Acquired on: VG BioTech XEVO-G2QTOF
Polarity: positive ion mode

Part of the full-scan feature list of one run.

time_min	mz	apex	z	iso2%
10.91	404.243	4.3e2	-	-
10.91	184.987	3.4e2	-	-
10.91	205.085	3.3e2	-	-
10.91	273.100	2.8e2	-	-
10.92	174.129	5.3e2	-	-
10.92	111.521	4.2e2	-	-
10.92	377.321	2.8e2	-	-
10.92	112.522	2.7e2	-	-
10.92	614.490	3.5e2	-	-
10.92	175.145	2.8e2	-	-
10.92	526.433	4.3e2	-	-
10.92	702.528	3.6e2	-	-
10.92	150.027	2.8e2	-	-
10.92	570.453	4.2e2	-	-
10.92	207.162	3.3e2	-	-
10.92	664.527	2.7e2	-	-
10.92	282.280	4.8e2	-	-
10.92	139.987	3.4e2	-	-
10.93	199.181	4.6e2	-	-
10.93	546.399	2.7e2	-	-
10.94	826.479	3.4e2	-	-
10.94	280.095	2.9e2	-	-
10.94	377.328	3.4e2	-	-
10.94	223.171	3.4e2	-	-
10.94	570.459	5.7e2	-	-
10.94	702.530	5.3e2	-	-
10.94	655.277	4.7e2	1	-
10.94	526.435	6.3e2	-	-
10.94	219.176	4.2e2	-	-
10.94	207.159	3.2e2	-	-
10.94	614.470	2.7e2	-	-
10.94	228.198	2.7e2	-	-
10.95	438.374	3.8e2	-	-
10.95	421.352	4.1e2	-	-
10.95	782.469	3.6e2	-	-
10.95	199.186	3.5e2	-	-
10.95	227.202	2.7e2	-	-
10.95	782.450	4.7e2	1	-
10.95	688.528	2.7e2	-	-
10.95	111.119	3.6e2	-	-
10.95	738.447	3.2e2	-	-
10.95	142.097	3.1e2	-	-
10.96	336.328	5.3e2	-	-
10.96	732.547	2.7e2	-	-
10.96	103.075	3.3e2	-	-
10.96	458.347	2.9e2	-	-
10.96	352.320	2.7e2	-	-
10.96	214.091	3.0e2	-	-
10.96	696.412	2.7e2	-	-
10.96	223.991	3.5e2	-	-
10.96	695.419	3.4e2	-	-
10.96	483.413	3.0e2	-	-
10.96	284.913	2.7e2	-	-
10.96	271.192	4.9e2	-	-
10.96	598.637	2.9e2	-	-
10.96	739.422	2.8e2	1	-
10.96	111.116	2.7e2	-	-
10.97	279.158	3.7e2	-	-
10.97	219.173	3.2e2	-	-
10.97	627.665	5.8e2	-	-
10.97	199.175	5.5e2	-	-
10.97	428.337	3.1e2	-	-
10.97	651.385	6.4e2	1	-
10.97	438.383	5.5e2	-	-
10.97	421.358	4.4e2	-	-
10.97	207.162	3.8e2	-	-
10.97	615.494	3.8e2	-	-
10.97	746.573	4.6e2	-	-
10.98	136.022	3.9e2	-	-
10.98	172.153	3.2e2	-	-
10.98	639.283	3.4e2	-	-
10.98	236.170	2.9e2	-	-
10.98	644.497	2.7e2	-	-
10.98	271.187	3.0e2	-	-
10.98	151.098	3.4e2	-	-
10.99	207.160	3.2e2	-	-
10.99	187.127	6.5e2	-	-
10.99	212.167	3.4e2	-	-
10.99	483.408	3.1e2	-	-
10.99	590.427	2.9e2	-	-
10.99	102.128	2.8e2	-	-
10.99	563.342	2.7e2	-	-
10.99	403.233	2.9e2	-	-
10.99	212.169	2.7e2	-	-
10.99	599.415	4.0e2	-	-
10.99	199.183	3.2e2	-	-
10.99	182.191	2.9e2	-	-
11.00	163.114	3.5e2	-	-
11.00	519.297	2.8e2	-	-
11.00	421.350	5.3e2	-	-
11.00	563.332	5.1e2	-	-
11.00	600.474	5.0e2	-	-
11.00	279.161	5.0e2	-	-
11.00	599.409	3.6e2	-	-
11.00	615.419	3.5e2	-	-
11.00	171.097	3.1e2	-	-
11.00	249.204	4.0e2	-	-
11.00	381.239	2.8e2	-	-
11.00	531.382	2.8e2	-	-
11.00	518.297	5.4e2	-	-
11.00	451.369	3.6e2	-	-
11.00	207.165	2.9e2	-	-
11.00	282.221	2.6e2	-	-
11.01	364.312	3.6e2	-	-
11.01	487.365	3.6e2	-	-
11.01	207.157	3.1e2	-	-
11.01	469.391	3.1e2	-	-
11.01	235.177	3.1e2	-	-
11.01	502.380	3.3e2	-	-
11.01	136.025	2.9e2	-	-
11.01	473.343	2.8e2	-	-
11.01	445.119	5.4e2	1	-
11.01	790.601	4.2e2	-	-
11.01	703.537	6.5e2	-	-
11.01	142.100	3.3e2	-	-
11.02	338.341	6.5e2	1	-
11.02	408.359	3.8e2	-	-
11.02	385.289	3.6e2	-	-
11.02	429.318	3.4e2	-	-
11.02	747.570	4.6e2	-	-
11.02	219.180	2.8e2	-	-
11.02	546.402	2.6e2	-	-
11.02	466.406	2.6e2	-	-
11.02	275.259	4.8e2	-	-
11.02	380.340	4.6e2	-	-
11.02	443.336	3.6e2	-	-
11.02	336.314	3.4e2	-	-
11.02	408.371	2.7e2	-	-
11.02	103.075	3.2e2	-	-
11.02	445.129	2.9e2	-	-
11.02	229.140	2.7e2	-	-
11.03	394.352	5.3e2	-	-
11.03	679.431	3.4e2	-	-
11.03	408.378	2.9e2	-	-
11.03	547.365	2.8e2	-	-
11.03	182.194	2.7e2	-	-
11.03	355.286	4.1e2	-	-
11.03	195.124	4.0e2	-	-
11.03	703.548	5.5e2	-	-
11.03	271.188	4.0e2	-	-
11.03	465.387	3.9e2	-	-
11.03	179.066	3.6e2	-	-
11.03	591.391	3.6e2	-	-
11.03	133.081	3.2e2	-	-
11.03	378.330	4.0e2	-	-
11.03	207.162	3.9e2	-	-
11.04	679.447	5.0e2	-	-
11.04	182.191	4.2e2	-	-
11.04	399.308	4.1e2	-	-
11.04	615.508	2.9e2	-	-
11.04	391.282	5.9e2	-	-
11.04	443.332	4.2e2	-	-
11.04	422.385	3.2e2	-	-
11.04	616.495	3.1e2	-	-
11.04	381.246	3.7e2	-	-
11.04	616.486	3.0e2	-	-
11.05	591.381	4.1e2	-	-
11.05	553.433	3.4e2	-	-
11.05	790.579	2.8e2	-	-
11.05	616.404	5.6e2	-	-
11.05	273.168	3.5e2	-	-
11.05	334.307	2.9e2	-	-
11.05	151.097	3.8e2	-	-
11.05	439.395	3.5e2	-	-
11.05	439.388	4.5e2	-	-
11.05	355.286	3.8e2	-	-
11.05	617.417	3.5e2	-	-
11.05	196.064	6.4e2	-	-
11.05	187.127	4.7e2	-	-
11.05	381.241	3.3e2	-	-
11.06	249.208	4.0e2	-	-
11.06	187.131	3.9e2	-	-
11.06	575.414	3.2e2	-	-
11.06	509.408	2.7e2	1	-
11.06	229.142	2.7e2	-	-
11.06	616.411	3.5e2	-	-
11.06	547.356	6.1e2	-	-
11.06	531.393	5.6e2	1	-
11.06	394.345	4.0e2	-	-
11.06	170.099	5.5e2	-	-
11.07	635.409	5.4e2	-	-
11.07	199.179	3.3e2	-	-
11.07	158.095	3.2e2	-	-
11.07	465.378	5.8e2	-	-
11.07	531.385	4.4e2	1	-
11.07	703.551	3.7e2	-	-
11.07	378.340	3.5e2	-	-
11.07	663.468	3.4e2	-	-
11.07	653.262	4.0e2	-	-
11.07	572.460	3.7e2	-	-
11.07	103.957	3.3e2	-	-
11.07	399.312	6.0e2	-	-
11.07	575.409	3.0e2	-	-
11.08	655.280	6.6e2	1	-
11.08	394.360	6.0e2	-	-
11.08	355.276	3.3e2	-	-
11.08	444.337	3.0e2	-	-
11.08	439.381	5.3e2	-	-
11.08	352.329	4.4e2	-	-
11.08	196.066	3.2e2	-	-
